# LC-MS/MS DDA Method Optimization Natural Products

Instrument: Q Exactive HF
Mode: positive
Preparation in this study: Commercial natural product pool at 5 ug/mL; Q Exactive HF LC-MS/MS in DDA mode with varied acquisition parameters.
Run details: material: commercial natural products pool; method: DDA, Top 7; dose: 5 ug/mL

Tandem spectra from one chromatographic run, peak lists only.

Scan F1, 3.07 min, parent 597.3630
54.9241 5
74.0970 100
195.1467 4
371.2267 15
444.3144 11
466.9776 6

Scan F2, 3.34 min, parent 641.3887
57.0704 5
74.0970 100
89.0599 6
217.9273 8
415.2522 14
488.3431 10

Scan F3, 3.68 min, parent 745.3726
144.0807 31
212.1281 16
355.2011 100

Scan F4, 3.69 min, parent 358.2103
144.0809 37
145.0844 51
146.0876 25
147.0911 5
212.1259 2
213.1321 10
214.1336 18
215.1365 13
226.1328 3
227.1366 2
303.3318 2
358.2103 100

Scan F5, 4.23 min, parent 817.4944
57.0706 5
74.0970 100
89.0604 6
119.0392 6
133.0861 16
177.1118 6
217.9593 20
262.2637 5
267.0168 6
303.3251 6
314.7625 4
591.3591 6
664.4440 8

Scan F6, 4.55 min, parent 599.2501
218.9855 20
219.0083 6
261.1396 6
305.1283 7
331.1445 11
332.1523 6
388.4643 6
466.1744 16
555.2220 22
599.2488 100

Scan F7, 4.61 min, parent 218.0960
105.0444 3
166.9458 5
176.9329 8
191.8414 3
194.9434 81
212.9531 14
218.0963 100

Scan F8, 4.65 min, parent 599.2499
72.9930 3
216.8527 26
225.1605 5
234.1269 7
303.3228 8
372.8991 4
394.1528 6
399.3858 4
406.1538 10
422.1826 4
438.1777 4
466.1760 27
471.1771 13
497.1919 7
555.2250 26
567.5447 4
581.2425 8
599.2494 100

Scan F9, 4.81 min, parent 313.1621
51.9742 4
172.1333 4
216.9932 16
217.0188 10
303.3217 10
313.1623 100

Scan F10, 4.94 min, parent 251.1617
59.0499 15
124.9131 4
200.9190 5
227.9980 20
251.1618 100

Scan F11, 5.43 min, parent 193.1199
82.9424 7
118.9628 11
141.9786 19
169.9728 30
193.1202 100

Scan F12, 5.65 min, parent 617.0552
216.8102 12
216.8370 17
303.3286 8
307.0075 31
335.0019 12
337.0204 23
353.0132 100
362.9956 36
381.0078 62
404.0258 5
477.4284 4
